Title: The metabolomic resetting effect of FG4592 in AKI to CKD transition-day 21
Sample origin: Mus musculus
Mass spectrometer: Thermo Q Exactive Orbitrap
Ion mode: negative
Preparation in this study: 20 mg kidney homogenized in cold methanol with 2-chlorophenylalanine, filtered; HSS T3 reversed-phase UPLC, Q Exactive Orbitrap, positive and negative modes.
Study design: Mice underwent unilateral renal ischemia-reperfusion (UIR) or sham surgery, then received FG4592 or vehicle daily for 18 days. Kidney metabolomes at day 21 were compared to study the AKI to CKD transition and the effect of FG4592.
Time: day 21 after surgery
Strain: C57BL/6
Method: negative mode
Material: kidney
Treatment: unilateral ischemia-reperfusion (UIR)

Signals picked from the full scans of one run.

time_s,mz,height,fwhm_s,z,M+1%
598,386.212,3.1e4,3,-,-
598,118.964,2.8e4,20,-,-
598,241.119,2.8e4,86,-,-
599,257.176,5.8e4,22,-,-
599,250.145,5.3e4,21,-,-
599,124.998,3.2e4,28,-,-
599,99.044,2.8e4,23,-,-
599,212.057,4.1e4,17,-,-
599,152.045,2.9e4,10,-,-
599,145.061,2.8e4,12,-,-
599,137.023,3.0e5,18,-,-
599,476.184,1.9e5,9,1,27
599,266.140,5.4e4,5,-,-
599,166.017,3.2e4,10,-,-
600,319.177,1.0e5,4,-,-
600,275.187,6.7e4,10,-,-
600,273.171,5.1e4,5,-,-
600,347.012,4.0e4,29,-,-
600,243.160,3.6e4,18,-,-
600,174.022,2.7e4,32,-,-
600,177.055,2.5e4,14,-,-
601,533.225,7.2e4,7,1,28
601,343.177,6.1e4,3,-,-
601,417.234,5.0e4,7,-,-
601,299.099,3.9e4,40,-,-
601,155.070,3.6e4,5,-,-
601,211.134,2.9e4,17,-,-
601,125.899,3.0e4,12,-,-
601,303.146,3.0e4,3,-,-
602,116.034,2.6e5,36,-,-
602,173.957,4.2e4,21,-,-
602,96.959,3.3e4,15,-,-
602,247.134,2.7e4,43,-,-
602,416.230,1.7e5,8,-,-
602,390.214,3.4e4,8,-,-
602,243.124,2.9e4,22,-,-
603,172.957,3.4e5,29,-,-
603,118.050,2.9e5,10,-,-
603,199.133,6.6e4,21,-,-
603,474.148,4.0e4,3,-,-
603,641.287,3.8e4,7,-,-
603,210.070,3.3e4,18,-,-
603,343.996,3.0e4,11,-,-
603,122.023,5.1e5,23,-,-
603,131.034,2.7e5,20,-,-
603,213.055,1.2e5,4,-,-
603,94.979,5.4e4,23,-,-
603,460.966,3.8e4,10,-,-
603,501.168,3.4e4,3,-,-
603,313.115,2.8e4,15,-,-
603,239.129,2.6e4,14,-,-
604,158.081,5.0e5,282,-,-
604,383.245,1.6e5,8,1,31
604,389.211,1.5e5,8,-,-
604,397.260,5.9e4,19,-,-
604,391.207,3.9e4,7,-,-
604,189.076,3.8e4,29,-,-
604,161.023,3.7e4,63,-,-
604,448.308,3.3e4,2,-,-
604,227.165,3.2e4,13,-,-
604,188.100,2.7e4,17,-,-
605,424.989,3.9e4,11,-,-
605,184.097,2.6e4,15,-,-
605,237.113,2.6e4,4,-,-
605,218.963,5.7e4,28,-,-
605,215.165,5.1e4,15,-,-
605,183.076,2.9e4,18,-,-
605,194.082,2.9e4,65,-,-
605,255.160,2.9e4,23,-,-
606,134.046,5.8e5,13,-,-
606,124.039,3.6e5,12,-,-
606,381.117,6.2e4,4,-,-
606,351.103,6.1e4,19,-,-
606,335.111,1.2e5,3,-,-
606,305.180,3.7e4,15,-,-
606,371.088,3.3e4,3,-,-
607,145.050,1.6e5,191,-,-
607,210.066,3.5e4,17,-,-
608,161.081,3.6e4,23,-,-
608,147.065,1.0e5,149,-,-
608,191.068,3.5e4,19,-,-
608,275.097,9.8e4,4,-,-
608,231.160,4.0e4,6,-,-
608,237.150,3.3e4,11,-,-
608,297.171,2.9e4,9,-,-
609,154.946,1.8e5,26,-,-
609,405.206,9.2e4,7,-,-
609,355.250,7.4e4,8,1,26
609,415.271,4.3e4,13,-,-
609,281.140,3.2e4,7,-,-
609,289.049,3.2e4,18,-,-
609,395.245,3.0e4,10,-,-
609,476.184,4.5e5,11,1,27
609,253.074,4.0e4,14,-,-
609,336.128,3.8e4,6,-,-
609,310.203,3.3e4,2,-,-
609,367.213,2.9e4,16,-,-
609,408.207,2.7e4,2,-,-
609,142.050,4.0e5,121,-,-
609,117.018,3.3e5,405,-,-
609,129.054,2.5e5,21,-,-
609,301.120,6.9e4,3,-,-
609,315.197,4.9e4,6,-,-
609,438.217,2.8e4,20,-,-
610,242.140,1.7e5,3,-,-
610,432.225,1.3e5,9,1,28
610,393.229,5.5e4,13,-,-
610,169.086,4.6e4,27,-,-
610,407.203,3.5e4,7,-,-
610,639.271,3.4e4,4,-,-
610,406.209,2.9e4,7,-,-
610,387.195,1.2e5,6,1,29
610,333.208,1.0e5,5,-,-
610,288.146,3.3e4,3,-,-
610,141.066,3.2e4,13,-,-
610,334.191,3.1e4,2,-,-
611,361.210,5.6e4,3,-,-
611,140.024,3.0e4,7,-,-
611,264.125,2.6e4,2,-,-
612,414.214,2.1e5,8,1,28
612,188.056,3.8e4,36,-,-
612,295.104,3.2e4,22,-,-
612,115.919,2.5e5,17,-,-
613,179.045,3.6e4,11,-,-
613,209.085,3.1e4,4,-,-
613,130.038,2.6e4,5,-,-
613,240.161,3.5e4,7,-,-
613,257.140,3.1e4,8,-,-
614,136.998,2.7e5,31,-,-
614,316.123,4.1e4,4,-,-
614,451.144,3.4e4,6,-,-
614,326.018,8.2e4,30,-,-
614,142.924,1.0e5,3,-,-
614,125.899,3.3e4,5,-,-
615,136.998,3.1e5,4,-,-
615,183.102,6.8e4,16,-,-
615,267.116,4.2e4,4,-,-
615,176.011,2.8e4,8,-,-
616,325.019,5.6e5,30,-,-
616,135.970,3.3e5,26,-,-
616,115.919,3.0e5,4,-,-
616,151.039,2.0e5,6,-,-
616,288.044,1.8e5,22,-,-
616,289.042,1.7e5,21,-,-
616,277.145,6.4e4,5,-,-
616,152.001,4.1e4,3,-,-
616,269.140,3.8e4,8,-,-
616,371.006,3.5e4,5,-,-
616,210.077,3.0e4,21,-,-
617,324.021,2.1e5,28,-,-
617,386.971,1.4e5,8,1,25
617,327.015,5.2e4,12,-,-
617,252.161,4.9e4,5,-,-
617,369.968,4.0e4,8,-,-
617,404.981,3.7e4,12,-,-
618,354.237,3.6e4,7,-,-
619,124.039,3.7e5,9,-,-
619,136.998,3.1e5,3,-,-
619,248.961,3.8e4,67,-,-
619,197.118,3.4e4,8,-,-
619,383.127,3.4e4,3,-,-
619,155.009,3.0e4,18,-,-
619,498.291,1.4e5,4,1,32
619,393.156,9.9e4,3,-,-
620,121.998,1.9e5,149,-,-
620,281.144,5.2e4,4,-,-
620,135.894,3.4e5,14,-,-
620,121.028,3.3e5,54,-,-
620,118.050,3.3e5,14,-,-
620,135.970,3.2e5,5,-,-
620,143.914,1.3e5,72,-,-
620,130.982,2.6e4,7,-,-
621,124.039,3.4e5,2,-,-
621,125.899,4.9e4,5,-,-
621,178.087,2.6e4,7,-,-
621,301.121,7.3e4,6,-,-
621,252.074,4.1e4,5,-,-
621,162.030,3.0e4,51,-,-
622,179.034,4.5e4,5,-,-
623,124.039,3.5e5,3,-,-
623,315.161,5.4e4,10,-,-
623,213.113,4.9e4,14,-,-
623,141.055,2.7e4,2,-,-
623,514.285,5.3e5,4,1,34
623,125.899,3.5e4,5,-,-
623,127.002,2.8e4,27,-,-
624,115.919,2.9e5,4,-,-
624,341.074,2.6e4,9,-,-
624,387.195,2.6e4,7,-,-
624,136.998,3.0e5,3,-,-
624,152.071,2.7e4,7,-,-
624,188.092,2.6e4,16,-,-
625,135.970,3.4e5,10,-,-
625,241.039,9.3e4,3,-,-
625,244.102,2.8e4,3,-,-
625,118.050,3.0e5,5,-,-
625,223.028,2.3e5,3,-,-
626,239.165,3.1e4,31,-,-
626,224.027,3.0e4,2,-,-
626,119.024,2.7e4,29,-,-
626,122.023,4.4e5,7,-,-
627,115.919,2.8e5,4,-,-
627,264.125,6.8e4,5,-,-
627,135.894,3.9e5,4,-,-
627,273.044,3.9e4,5,-,-
627,132.055,2.8e4,34,-,-
628,136.998,3.0e5,3,-,-
629,122.023,4.7e5,3,-,-
629,201.149,8.8e4,21,-,-
629,118.050,2.8e5,4,-,-
629,155.034,3.0e4,7,-,-
630,135.894,4.0e5,5,-,-
630,121.028,3.1e5,6,-,-
630,115.919,2.9e5,2,-,-
630,131.034,2.6e5,23,-,-
630,255.067,1.5e5,3,-,-
630,241.119,3.0e4,23,-,-
630,172.039,2.7e4,5,-,-
630,144.029,2.7e4,3,-,-
630,293.177,2.6e4,14,-,-
631,137.023,3.2e5,11,-,-
631,280.984,8.5e4,4,-,-
631,283.062,4.7e4,3,-,-
631,125.899,4.2e4,6,-,-
631,211.134,3.1e4,37,-,-
631,344.980,8.4e4,5,-,-
631,118.050,3.3e5,4,-,-
631,251.096,7.1e4,4,-,-
631,285.135,3.7e4,4,-,-
632,124.039,3.6e5,13,-,-
632,136.998,3.3e5,6,-,-
632,142.923,1.6e5,21,-,-
633,403.190,7.3e4,4,-,-
633,235.954,6.1e4,32,-,-
633,327.076,3.4e4,3,-,-
633,362.077,3.2e4,4,-,-
634,125.899,4.2e4,4,-,-
634,122.023,4.8e5,14,-,-
634,115.919,3.3e5,5,-,-
634,150.000,3.1e5,4,-,-
634,397.260,3.9e4,12,-,-
634,155.865,2.6e4,3,-,-
635,360.186,8.6e4,5,1,28
635,309.171,3.4e4,9,-,-
635,195.102,3.2e4,9,-,-
635,285.127,2.6e4,2,-,-
635,343.213,3.7e4,21,-,-
635,157.013,2.9e4,28,-,-
636,96.959,3.4e4,2,-,-
636,136.014,2.9e4,22,-,-
636,208.082,2.6e4,7,-,-
637,330.237,3.9e4,22,-,-
637,180.972,3.7e4,94,-,-
637,239.096,3.3e4,3,-,-
637,153.066,3.2e4,14,-,-
637,168.029,2.7e4,3,-,-
637,145.069,2.7e4,17,-,-
638,135.970,3.5e5,7,-,-
638,497.138,3.7e4,3,-,-
638,87.007,4.0e5,26,-,-
638,329.234,1.8e5,21,-,-
638,294.064,1.0e5,4,-,-
638,277.073,5.5e4,4,-,-
638,267.044,4.5e4,3,-,-
638,414.214,3.1e4,8,-,-
638,481.230,2.8e4,3,-,-
638,150.000,5.8e4,3,-,-
638,188.035,2.6e4,12,-,-
639,118.050,3.2e5,4,-,-
639,127.014,1.5e5,419,-,-
639,417.834,5.7e4,3,-,-
639,230.122,4.2e4,4,-,-
639,390.815,3.7e4,2,-,-
639,213.088,2.8e4,26,-,-
639,135.894,4.5e5,3,-,-
639,136.998,3.3e5,4,-,-
639,415.837,6.6e4,4,-,-
639,413.840,3.2e4,2,-,-
639,388.818,2.8e4,2,-,-
640,124.039,3.6e5,3,-,-
640,121.028,3.4e5,8,-,-
640,125.899,4.6e4,7,-,-
640,285.135,4.3e4,7,-,-
640,185.092,3.4e4,40,-,-
640,176.011,3.1e4,40,-,-
640,159.055,2.9e4,7,-,-
640,118.015,2.6e4,13,-,-
641,531.211,3.2e4,6,-,-
641,115.919,3.6e5,8,-,-
641,251.096,8.0e4,4,-,-
641,242.078,2.8e4,12,-,-
643,135.893,4.1e5,2,-,-
643,126.018,2.3e5,124,-,-
643,275.097,1.7e5,5,1,17
643,187.133,2.9e4,14,-,-
643,124.039,3.6e5,3,-,-
643,125.898,4.4e4,8,-,-
643,210.077,2.9e4,8,-,-
643,288.045,2.6e4,7,-,-
644,136.998,3.0e5,2,-,-
644,368.093,3.0e4,46,-,-
644,151.025,3.6e5,205,1,7
644,137.023,3.1e5,6,-,-
644,272.884,2.2e5,67,-,-
644,127.002,2.9e4,15,-,-
645,122.023,4.6e5,4,-,-
645,135.970,3.8e5,6,-,-
645,124.039,3.6e5,4,-,-
645,118.050,3.1e5,6,-,-
645,315.161,6.0e4,11,-,-
645,96.959,3.0e4,4,-,-
645,139.039,2.6e4,5,-,-
645,135.894,4.5e5,6,-,-
645,121.028,3.2e5,3,-,-
645,329.115,1.2e5,4,-,-
645,187.060,3.0e4,6,-,-
646,371.208,1.6e5,4,1,27
646,233.085,1.2e5,5,-,-
647,136.998,3.2e5,4,-,-
647,198.077,2.8e4,19,-,-
648,215.032,7.3e4,71,-,-
648,281.117,4.7e4,5,-,-
648,150.000,4.0e4,6,-,-
648,241.144,3.1e4,8,-,-
648,291.146,2.6e4,3,-,-
648,115.919,3.7e5,7,-,-
648,235.098,2.9e4,3,-,-
649,354.237,2.7e4,8,-,-
649,124.039,3.6e5,3,-,-
649,269.087,3.3e4,5,-,-
649,619.262,3.3e4,7,-,-
649,194.066,2.7e4,8,-,-
650,129.037,1.9e5,189,-,-
650,411.159,9.1e4,3,-,-
650,438.178,6.2e4,3,-,-
650,217.030,3.2e4,12,-,-
650,259.192,4.6e4,6,-,-
651,122.023,4.5e5,4,1,12
651,131.034,2.4e5,10,-,-
651,329.115,6.3e4,3,-,-
651,614.353,3.3e4,3,-,-
651,316.948,2.7e4,30,-,-
651,135.970,3.6e5,5,-,-
651,125.899,4.9e4,10,-,-
651,145.061,3.0e4,7,-,-
651,309.171,2.8e4,8,-,-
651,249.150,2.7e4,16,-,-
651,124.050,2.6e4,6,-,-
652,135.893,4.4e5,1,-,-
652,301.121,3.1e4,6,-,-
652,250.018,3.3e4,12,-,-
652,414.214,3.0e4,6,-,-
652,154.025,2.6e4,15,-,-
653,141.054,2.6e4,15,-,-
653,135.893,4.7e5,2,-,-
653,124.039,3.3e5,2,-,-
654,271.109,9.2e4,4,-,-
654,145.998,3.0e4,2,-,-
654,124.998,2.8e4,16,-,-
654,125.899,4.6e4,8,-,-
655,137.023,3.1e5,13,-,-
655,218.950,3.2e4,22,-,-
655,216.853,3.2e4,23,-,-
655,200.056,2.6e4,7,-,-
656,87.007,3.8e5,5,-,-
656,118.050,3.8e5,8,-,-
656,129.054,2.2e5,65,-,-
656,135.894,4.7e5,3,-,-
656,122.023,4.6e5,5,-,-
656,124.039,3.8e5,7,-,-
657,116.034,2.7e5,42,-,-
657,329.115,6.0e4,3,-,-
657,132.065,3.2e4,43,-,-
657,271.149,2.7e4,3,-,-
657,283.192,2.6e4,20,-,-
658,135.970,3.8e5,5,-,-
658,416.230,3.2e4,6,-,-
658,581.241,3.2e4,8,-,-
658,135.893,5.3e5,3,-,-
658,122.023,4.3e5,3,-,-
658,136.998,3.7e5,8,-,-
658,353.234,1.5e5,11,1,24
658,213.149,6.3e4,18,-,-
658,383.212,6.3e4,4,-,-
658,209.118,5.3e4,9,-,-
658,141.066,3.0e4,29,-,-
658,134.888,2.9e4,39,-,-
659,598.248,3.6e4,3,-,-
660,137.023,3.1e5,3,-,-
660,142.923,1.9e5,20,-,-
660,129.974,7.8e4,72,-,-
660,299.260,2.8e4,12,-,-
660,286.938,2.7e4,31,-,-
661,136.998,3.5e5,3,-,-
661,121.028,3.3e5,17,-,-
661,102.955,6.4e4,78,-,-
661,152.001,3.0e4,15,-,-
661,438.217,2.8e4,15,-,-
661,217.030,2.7e4,8,-,-
661,172.039,2.7e4,10,-,-
